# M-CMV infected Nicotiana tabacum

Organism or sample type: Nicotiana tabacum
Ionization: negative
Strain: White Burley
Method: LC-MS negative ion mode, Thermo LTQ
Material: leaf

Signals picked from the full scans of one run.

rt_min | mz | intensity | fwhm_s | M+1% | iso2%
2.76 | 351.2 | 9.9e2 | 3 | - | -
2.76 | 350.4 | 9.9e2 | 3 | - | -
2.76 | 470.7 | 6.8e2 | 4 | - | -
2.77 | 291.1 | 1.3e3 | 3 | - | -
2.77 | 347.1 | 1.0e3 | 3 | - | -
2.77 | 337.2 | 6.5e2 | 7 | - | -
2.77 | 449.2 | 3.6e3 | 4 | - | -
2.77 | 683.1 | 3.0e3 | 2 | 40 | 13
2.77 | 96.2 | 1.4e3 | 22 | - | -
2.77 | 501.1 | 1.2e3 | 2 | - | -
2.78 | 494.4 | 2.3e3 | 2 | 35 | -
2.78 | 111.2 | 2.1e3 | 15 | - | -
2.78 | 405.2 | 7.2e2 | 5 | - | -
2.78 | 516.3 | 6.9e2 | 4 | - | -
2.78 | 548.3 | 5.9e2 | 3 | - | -
2.79 | 224.3 | 1.5e3 | 5 | - | -
2.79 | 549.3 | 1.3e3 | 2 | - | -
2.79 | 388.2 | 1.3e3 | 2 | - | -
2.79 | 441.0 | 1.2e3 | 2 | - | -
2.79 | 160.2 | 9.5e2 | 10 | - | -
2.79 | 510.3 | 9.3e2 | 3 | - | -
2.80 | 317.4 | 7.5e2 | 35 | - | -
2.80 | 547.2 | 5.2e2 | 4 | - | -
2.80 | 460.3 | 5.2e2 | 4 | - | -
2.82 | 697.1 | 3.8e3 | 2 | 35 | 9
2.82 | 293.1 | 1.6e3 | 2 | - | -
2.82 | 719.2 | 5.6e2 | 4 | - | -
2.82 | 203.1 | 2.8e3 | 5 | - | -
2.82 | 329.2 | 1.4e3 | 3 | - | -
2.83 | 453.3 | 1.2e3 | 5 | - | -
2.83 | 425.3 | 6.3e2 | 5 | - | -
2.83 | 766.8 | 6.3e2 | 3 | - | -
2.83 | 360.1 | 5.9e2 | 4 | - | -
2.84 | 389.1 | 2.0e3 | 3 | 30 | -
2.84 | 537.0 | 9.6e2 | 4 | - | -
2.84 | 507.2 | 8.7e2 | 2 | - | -
2.85 | 206.9 | 2.0e3 | 9 | - | -
2.85 | 395.2 | 1.1e3 | 3 | - | -
2.85 | 536.6 | 7.2e2 | 2 | - | -
2.85 | 646.9 | 6.4e2 | 5 | - | -
2.86 | 247.1 | 1.4e3 | 3 | - | -
2.86 | 303.2 | 1.2e3 | 3 | - | -
2.86 | 472.4 | 1.1e3 | 3 | - | -
2.86 | 479.2 | 7.5e2 | 2 | - | -
2.86 | 248.2 | 5.9e2 | 4 | - | -
2.86 | 304.2 | 5.3e2 | 2 | - | -
2.86 | 442.2 | 5.0e2 | 7 | - | -
2.87 | 473.0 | 1.9e3 | 2 | 46 | -
2.87 | 373.2 | 1.8e3 | 3 | 30 | -
2.87 | 263.1 | 1.4e3 | 3 | - | -
2.87 | 273.1 | 9.1e2 | 5 | - | -
2.87 | 807.2 | 8.8e2 | 3 | - | -
2.87 | 306.3 | 5.6e2 | 9 | - | -
2.87 | 391.3 | 5.1e2 | 8 | - | -
2.88 | 413.1 | 1.2e3 | 3 | - | -
2.88 | 818.9 | 1.2e3 | 2 | - | -
2.88 | 251.0 | 8.3e2 | 5 | - | -
2.88 | 670.4 | 7.4e2 | 4 | - | -
2.88 | 515.4 | 6.3e2 | 3 | - | -
2.88 | 514.4 | 5.4e2 | 7 | - | -
2.88 | 837.0 | 2.5e3 | 3 | - | -
2.88 | 295.2 | 1.1e3 | 4 | - | -
2.88 | 418.4 | 1.0e3 | 4 | - | -
2.88 | 409.1 | 7.1e2 | 4 | 41 | -
2.88 | 405.0 | 5.7e2 | 4 | - | -
2.88 | 372.3 | 5.3e2 | 6 | - | -
2.89 | 431.2 | 1.3e3 | 3 | 32 | -
2.89 | 229.0 | 1.3e3 | 11 | - | -
2.89 | 371.2 | 6.0e2 | 5 | - | -
2.90 | 86.3 | 1.5e3 | 8 | - | -
2.90 | 299.2 | 1.1e3 | 3 | - | -
2.90 | 326.1 | 5.5e2 | 5 | - | -
2.91 | 296.1 | 1.4e3 | 3 | - | -
2.91 | 333.2 | 6.2e2 | 7 | - | -
2.92 | 495.1 | 2.1e3 | 3 | - | -
2.92 | 317.3 | 1.2e3 | 5 | - | -
2.92 | 380.2 | 1.1e3 | 4 | - | -
2.92 | 588.3 | 5.2e2 | 4 | - | -
2.92 | 363.3 | 3.8e3 | 2 | - | -
2.92 | 493.4 | 2.4e3 | 3 | - | -
2.92 | 578.1 | 2.4e3 | 2 | - | -
2.92 | 379.2 | 2.3e3 | 2 | - | -
2.92 | 856.1 | 1.4e3 | 2 | - | -
2.92 | 415.3 | 1.2e3 | 5 | - | -
2.92 | 349.3 | 1.1e3 | 4 | - | -
2.92 | 359.3 | 1.1e3 | 2 | - | -
2.92 | 503.7 | 1.0e3 | 1 | - | -
2.92 | 497.1 | 9.4e2 | 1 | - | -
2.92 | 640.8 | 9.4e2 | 5 | - | -
2.92 | 386.3 | 9.4e2 | 5 | - | -
2.92 | 315.9 | 8.9e2 | 2 | - | -
2.92 | 453.1 | 7.9e2 | 4 | - | -
2.92 | 580.2 | 7.8e2 | 1 | - | -
2.92 | 567.1 | 6.8e2 | 2 | - | -
2.92 | 345.1 | 6.2e2 | 4 | - | -
2.92 | 693.3 | 6.1e2 | 6 | - | -
2.92 | 458.3 | 5.8e2 | 7 | - | -
2.92 | 416.2 | 5.6e2 | 3 | - | -
2.92 | 484.8 | 5.4e2 | 4 | - | -
2.93 | 636.2 | 4.2e3 | 3 | 55 | -
